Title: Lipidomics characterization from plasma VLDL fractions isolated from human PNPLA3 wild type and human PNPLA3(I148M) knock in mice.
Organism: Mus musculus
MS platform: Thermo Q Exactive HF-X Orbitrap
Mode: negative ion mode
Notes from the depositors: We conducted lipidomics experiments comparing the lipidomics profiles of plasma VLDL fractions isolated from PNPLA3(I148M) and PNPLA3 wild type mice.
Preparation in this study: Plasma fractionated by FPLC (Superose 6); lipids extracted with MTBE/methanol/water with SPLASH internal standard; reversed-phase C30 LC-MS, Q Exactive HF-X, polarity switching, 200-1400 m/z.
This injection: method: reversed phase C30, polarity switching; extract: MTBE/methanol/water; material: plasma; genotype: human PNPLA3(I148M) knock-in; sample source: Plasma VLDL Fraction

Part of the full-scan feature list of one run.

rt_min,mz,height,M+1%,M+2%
13.27,504.900,3.2e5,-,-
13.27,560.876,2.6e5,-,-
13.28,371.119,4.0e5,-,-
13.28,516.919,2.5e5,-,-
13.30,933.581,3.0e5,-,-
13.31,620.864,2.4e5,-,-
13.33,606.849,2.5e5,-,-
13.34,248.905,6.2e5,-,-
13.34,383.080,4.0e5,-,-
13.36,359.108,2.2e5,-,-
13.37,316.096,3.1e5,-,-
13.40,248.900,9.0e5,-,-
13.40,249.050,4.2e5,-,-
13.52,248.967,2.7e6,-,-
13.56,709.553,1.6e6,40,9
13.67,249.045,9.3e5,-,-
13.70,249.042,6.8e5,-,-
13.74,248.905,7.0e5,-,-
13.76,248.954,3.6e5,-,-
13.80,249.049,6.9e5,-,-
13.90,663.570,2.7e5,51,-
13.95,248.985,9.6e5,-,-
13.99,249.006,3.5e5,-,-
14.01,249.048,7.7e5,-,-
14.04,212.911,1.2e6,-,-
14.04,228.905,3.0e5,-,-
14.08,346.872,6.1e5,-,-
14.08,348.870,4.5e5,-,-
14.10,248.906,4.6e5,-,-
14.11,249.046,9.2e5,-,-
14.12,248.898,7.9e5,-,-
14.18,804.578,3.6e5,62,-
14.20,249.002,3.2e5,-,-
14.45,249.049,6.7e5,-,-
14.47,854.594,4.0e5,59,21
14.53,1017.839,2.6e5,77,50
14.54,1027.868,2.6e6,70,28
14.54,1095.855,3.8e5,77,34
14.59,1007.899,3.0e5,78,36
14.68,830.594,5.0e5,49,18
14.69,248.897,4.5e5,-,-
14.71,346.872,1.0e6,-,-
14.71,248.985,1.0e6,-,-
14.71,348.870,7.0e5,-,-
14.71,560.876,2.4e5,-,-
14.87,249.042,7.4e5,-,-
14.91,249.049,6.5e5,-,-
14.96,346.872,6.8e5,-,-
14.96,348.870,6.1e5,-,-
14.96,248.993,4.7e5,-,-
15.01,249.002,3.4e5,-,-
15.04,248.967,2.3e6,-,-
15.16,248.901,9.2e5,-,-
15.18,352.854,2.3e5,-,-
15.18,249.009,2.1e5,-,-
15.19,346.872,1.0e6,-,-
15.19,348.870,8.5e5,-,-
15.19,356.901,2.9e5,-,-
15.19,560.876,2.8e5,-,-
15.26,248.954,3.9e5,-,-
15.34,249.049,6.6e5,-,-
15.34,348.870,5.3e5,-,-
15.34,249.006,3.9e5,-,-
15.38,248.898,6.6e5,-,-
15.54,249.042,6.8e5,-,-
15.60,248.905,6.8e5,-,-
15.60,348.870,4.9e5,-,-
15.63,248.941,3.8e5,-,-
15.68,248.985,1.1e6,-,-
15.69,249.046,9.1e5,-,-
15.69,248.954,4.0e5,-,-
15.69,248.997,3.2e5,-,-
15.74,346.872,7.8e5,-,-
15.74,348.870,5.3e5,-,-
15.74,356.901,2.7e5,-,-
15.75,248.897,6.2e5,-,-
15.78,248.945,3.8e5,-,-
15.93,249.002,3.5e5,-,-
15.93,248.949,2.8e5,-,-
15.96,249.049,6.8e5,-,-
15.99,378.919,2.2e5,-,-
16.00,248.967,2.5e6,-,-
16.01,249.007,3.7e5,-,-
16.10,249.043,8.2e5,-,-
16.25,249.049,5.3e5,-,-
16.26,248.898,6.7e5,-,-
16.35,248.905,5.9e5,-,-
16.37,248.901,9.0e5,-,-
16.37,248.993,4.4e5,-,-
16.48,248.967,2.5e6,-,-
16.57,248.897,5.7e5,-,-
16.62,248.905,6.2e5,-,-
16.62,346.872,4.3e5,-,-
16.62,348.870,2.9e5,-,-
16.65,248.966,2.0e6,-,-
16.69,249.043,7.5e5,-,-
16.76,248.966,2.2e6,-,-
16.81,346.872,5.3e5,-,-
16.81,348.870,3.2e5,-,-
16.94,310.931,2.8e5,-,-
16.98,242.944,5.8e5,-,-
17.00,248.993,4.9e5,-,-
17.01,249.046,8.8e5,-,-
17.09,248.949,2.4e5,-,-
17.10,249.049,6.8e5,-,-
17.13,346.872,5.6e5,-,-
17.15,713.622,6.7e5,51,-
17.15,348.870,3.9e5,-,-
17.16,781.609,3.6e5,45,-
17.23,248.898,6.9e5,-,-
17.23,248.963,6.8e5,-,-
17.25,248.985,1.1e6,-,-
17.32,249.050,5.0e5,-,-
17.35,249.043,8.3e5,-,-
17.37,248.945,2.7e5,-,-
17.37,226.966,2.7e5,-,-
17.39,346.872,4.8e5,-,-
17.39,348.870,3.9e5,-,-
17.56,248.967,2.2e6,-,-
17.65,346.872,5.4e5,-,-
17.71,249.047,8.3e5,-,-
17.74,249.006,4.2e5,-,-
17.74,248.949,2.9e5,-,-
17.75,248.902,9.0e5,-,-
17.75,248.945,3.1e5,-,-
17.78,346.872,6.2e5,-,-
17.78,348.870,4.2e5,-,-
17.83,249.050,5.8e5,-,-
17.99,1011.873,4.7e5,68,-
18.06,248.904,6.6e5,-,-
18.15,348.870,2.4e5,-,-
18.16,346.872,3.2e5,-,-
18.18,249.043,7.6e5,-,-
18.27,248.904,6.9e5,-,-
18.27,248.954,3.9e5,-,-
18.41,212.911,6.0e5,-,-
18.44,248.985,1.0e6,-,-
18.49,346.872,3.3e5,-,-
18.50,348.870,2.6e5,-,-
18.52,1011.873,8.1e5,75,25
18.58,249.002,2.6e5,-,-
18.63,248.903,8.8e5,-,-
18.63,248.949,2.5e5,-,-
18.69,248.958,6.5e5,-,-
18.71,248.898,7.0e5,-,-
18.72,249.047,8.9e5,-,-
18.72,509.494,2.1e5,-,-
18.74,248.993,4.3e5,-,-
18.75,249.002,3.6e5,-,-
18.82,248.997,2.4e5,-,-
18.87,248.945,3.0e5,-,-
18.88,212.911,2.3e5,-,-
18.91,249.046,8.7e5,-,-
18.97,248.903,8.1e5,-,-
18.99,248.993,4.6e5,-,-
19.03,248.949,2.4e5,-,-
19.06,248.997,2.4e5,-,-
19.12,248.898,6.6e5,-,-
19.21,346.872,4.0e5,-,-
19.25,248.903,8.3e5,-,-
19.34,248.906,3.8e5,-,-
19.41,249.043,8.3e5,-,-
19.45,248.985,9.7e5,-,-
19.45,248.901,8.8e5,-,-
19.45,248.997,2.7e5,-,-
19.51,249.002,3.1e5,-,-
19.51,348.870,2.7e5,-,-
19.53,346.872,6.1e5,-,-
19.60,249.008,2.9e5,-,-
19.63,248.941,3.3e5,-,-
19.64,248.997,2.5e5,-,-
19.67,248.897,4.9e5,-,-
19.76,248.993,4.6e5,-,-
19.82,249.040,2.4e5,-,-
19.83,248.903,7.9e5,-,-
19.86,346.872,3.0e5,-,-
19.86,348.870,2.6e5,-,-
19.88,248.906,2.9e5,-,-
20.01,249.042,5.4e5,-,-
20.04,248.905,5.6e5,-,-
20.05,249.046,8.4e5,-,-
20.13,248.953,3.1e5,-,-
20.17,249.007,2.5e5,-,-
20.17,212.911,2.1e5,-,-
20.23,346.872,2.5e5,-,-
20.29,248.941,3.4e5,-,-
20.35,248.993,4.4e5,-,-
20.39,248.945,2.9e5,-,-
20.45,249.049,7.0e5,-,-
20.46,249.002,2.9e5,-,-
20.49,346.872,3.1e5,-,-
20.52,248.901,8.5e5,-,-
20.54,248.941,3.3e5,-,-
20.64,249.006,4.0e5,-,-
20.65,248.944,3.0e5,-,-
20.65,346.872,2.4e5,-,-
20.80,248.898,6.6e5,-,-
20.90,248.898,7.1e5,-,-
20.96,248.949,2.3e5,-,-
20.97,248.905,7.1e5,-,-
20.99,294.982,2.3e5,-,-
21.03,226.978,8.7e5,-,-
21.03,249.050,6.5e5,-,-
21.03,346.872,3.3e5,-,-
21.03,348.870,2.6e5,-,-
21.13,249.041,6.1e5,-,-
21.19,520.911,1.6e6,-,-
21.21,248.967,3.3e6,-,-
21.21,248.901,9.6e5,-,-
21.21,516.919,2.8e5,-,-
21.22,280.940,2.2e6,3,-
21.24,331.973,2.9e5,-,-
21.24,470.939,2.7e5,-,-
21.25,253.145,3.1e5,-,-
21.25,222.969,2.8e5,-,-
21.27,249.045,9.5e5,-,-
21.27,248.897,7.0e5,-,-
21.27,506.897,2.8e5,-,-
21.27,468.942,2.2e5,-,-
21.28,248.985,1.3e6,-,-
21.28,249.006,3.7e5,-,-
21.28,688.958,2.9e5,-,-
21.28,690.956,2.3e5,-,-
21.29,502.903,3.1e5,27,-
21.29,518.916,2.9e5,-,-
21.29,538.861,2.8e5,-,-
21.29,552.877,2.4e5,-,-
21.31,249.049,7.6e5,-,-
21.31,541.483,2.2e5,-,-
21.40,249.042,6.5e5,-,-
21.60,248.905,6.4e5,-,-
21.63,249.044,8.2e5,-,-
21.65,248.938,2.9e5,-,-
21.66,248.900,8.3e5,-,-
21.69,346.872,2.1e5,-,-
21.71,249.002,3.5e5,-,-
21.72,248.897,5.6e5,-,-
21.75,249.006,3.7e5,-,-
21.84,248.949,2.9e5,-,-
21.90,248.941,3.2e5,-,-
21.90,249.051,2.6e5,-,-
21.91,249.002,2.6e5,-,-
21.99,230.047,6.7e5,-,-
22.03,249.002,2.6e5,-,-
22.06,248.905,7.4e5,-,-
22.07,280.983,4.2e5,-,-
22.12,248.901,9.5e5,-,-
22.25,248.942,3.6e5,-,-
22.26,249.049,6.9e5,-,-
22.34,249.004,3.4e5,-,-
22.35,248.997,2.9e5,-,-
22.37,344.979,5.8e5,-,-
22.38,249.041,6.1e5,-,-
22.40,248.941,3.4e5,-,-
22.41,427.972,4.0e5,-,-
22.41,543.027,2.9e5,-,-
22.47,249.006,3.5e5,-,-
22.61,667.624,2.5e5,-,-
22.62,556.501,3.3e5,-,-
22.64,481.464,2.5e5,-,-
22.65,249.041,4.4e5,-,-
22.66,248.949,2.4e5,-,-
22.68,249.007,3.2e5,-,-
22.71,248.898,7.7e5,-,-
22.74,426.968,4.4e6,-,-
22.74,428.964,2.4e5,-,-
22.75,499.436,6.7e5,-,-
22.78,280.940,2.0e6,-,-
22.78,248.902,9.6e5,-,-
22.78,357.065,4.7e5,-,-
22.78,439.416,4.0e5,-,-
22.78,272.051,3.3e5,-,-
22.78,425.401,2.9e5,-,-
22.78,735.583,2.7e5,54,-
22.78,357.153,2.6e5,-,-
22.78,701.585,2.6e5,63,-
22.78,649.652,2.5e5,-,-
22.78,523.510,2.2e5,-,-
22.80,248.967,4.7e6,-,-
22.80,384.936,2.9e6,7,-
22.80,383.080,1.0e6,14,-
22.80,306.106,9.6e5,-,-
22.80,371.119,6.6e5,16,-
22.80,353.955,4.7e5,-,-
22.80,481.463,3.6e5,33,-
22.80,509.494,2.9e5,-,-
22.80,495.479,2.6e5,-,-
22.80,333.938,2.5e5,-,-
22.80,401.926,2.4e5,-,-
22.80,242.176,2.4e5,-,-
22.80,310.931,2.4e5,-,-
22.80,663.667,2.3e5,-,-
22.80,709.647,2.3e5,50,-
22.81,357.103,2.5e7,12,2
22.81,248.962,1.7e7,7,1
22.81,315.093,6.0e6,9,3
22.81,279.087,2.8e6,10,33
22.81,286.066,2.7e6,9,-
22.81,745.612,2.6e6,52,15
22.81,316.948,2.0e6,6,-
22.81,729.617,2.0e6,54,12
22.81,289.116,1.9e6,12,-
22.81,343.087,1.8e6,11,-
22.81,265.071,1.3e6,9,33
22.81,452.923,1.1e6,-,-
22.81,247.105,7.1e5,-,-
22.81,263.985,6.5e5,-,-
22.81,725.643,5.8e5,46,16
22.81,331.973,5.7e5,-,-
22.81,306.919,5.0e5,-,-
22.81,330.112,4.5e5,-,-
22.81,343.124,4.1e5,-,-
22.81,244.055,3.9e5,-,-
22.81,372.114,3.9e5,-,-
22.81,442.895,3.7e5,-,-
22.81,453.432,3.7e5,32,-
22.81,238.932,3.3e5,-,-
22.81,369.103,2.9e5,-,-
22.81,287.099,2.9e5,-,-
22.81,212.988,2.7e5,-,-
22.81,237.076,2.5e5,-,-
22.81,378.919,2.5e5,-,-
22.81,399.960,2.4e5,-,-
22.81,300.082,2.4e5,-,-
22.81,635.636,2.2e5,42,-
22.81,402.985,2.2e5,-,-
22.82,243.110,4.3e6,8,-
22.82,229.094,2.0e6,-,-
22.82,312.043,1.8e6,-,-
22.82,374.907,3.9e5,-,-
22.82,467.448,3.6e5,66,-
22.82,588.898,3.5e5,-,-
22.82,510.882,3.3e5,-,-
22.82,1027.868,3.2e5,75,36
22.82,355.087,2.6e5,-,-
22.82,397.369,2.5e5,-,-
22.82,264.934,2.2e5,-,-
22.82,656.886,2.1e5,-,-
22.84,275.100,9.6e5,11,-
22.84,411.385,2.1e5,-,-
22.85,743.596,2.4e5,-,-
22.87,248.898,8.7e5,-,-
22.87,293.176,6.2e5,-,-
22.87,611.562,4.2e5,-,-
22.87,249.002,3.4e5,-,-
22.87,504.901,3.3e5,-,-
22.87,209.154,2.2e5,-,-
22.88,527.467,9.6e5,41,9
22.88,555.499,7.0e5,-,-
22.88,583.530,5.7e5,-,-
22.88,248.942,3.8e5,-,-
22.88,770.962,3.2e5,-,-
22.88,639.593,3.2e5,-,-
22.88,485.420,2.6e5,30,-
22.88,541.483,2.2e5,-,-
22.88,723.687,2.1e5,47,-
22.90,426.968,4.2e6,10,-
22.90,249.050,5.7e5,-,-
22.90,212.911,2.7e5,-,-
22.90,457.389,2.2e5,-,-
22.91,543.027,2.5e5,-,-
22.97,249.006,3.6e5,-,-
22.97,513.451,2.5e5,-,-
22.98,500.439,2.5e5,-,-
23.04,248.943,3.4e5,-,-
23.13,249.041,5.9e5,-,-
23.13,249.005,3.2e5,-,-
23.17,229.044,9.2e6,-,-
23.20,346.872,2.1e5,-,-
23.28,248.945,3.4e5,-,-
23.32,249.042,6.0e5,-,-
23.38,257.939,5.4e5,-,-
23.44,249.002,3.1e5,-,-
23.51,248.941,3.5e5,-,-
23.52,249.042,7.3e5,-,-
23.57,248.985,1.0e6,-,-
23.60,249.049,6.4e5,-,-
23.64,249.005,3.2e5,-,-
23.73,612.564,2.3e5,-,-
23.80,249.006,3.8e5,-,-
23.80,248.943,3.8e5,-,-
23.80,248.997,3.7e5,-,-
23.90,554.874,2.2e5,-,-
23.99,248.900,9.7e5,-,-
23.99,249.041,5.5e5,-,-
24.05,248.897,6.8e5,-,-
24.06,248.949,2.5e5,-,-
24.12,248.944,3.2e5,-,-
24.17,249.006,3.4e5,-,-
24.20,584.533,2.4e5,-,-
24.31,248.997,2.7e5,-,-
24.36,248.941,3.5e5,-,-
24.36,797.604,2.4e5,-,-
24.39,249.049,8.1e5,-,-
24.41,230.986,3.2e5,-,-
24.49,249.042,6.4e5,-,-
24.55,249.002,3.5e5,-,-
24.57,248.985,1.1e6,-,-
24.57,248.903,9.4e5,-,-
24.60,248.993,5.5e5,-,-
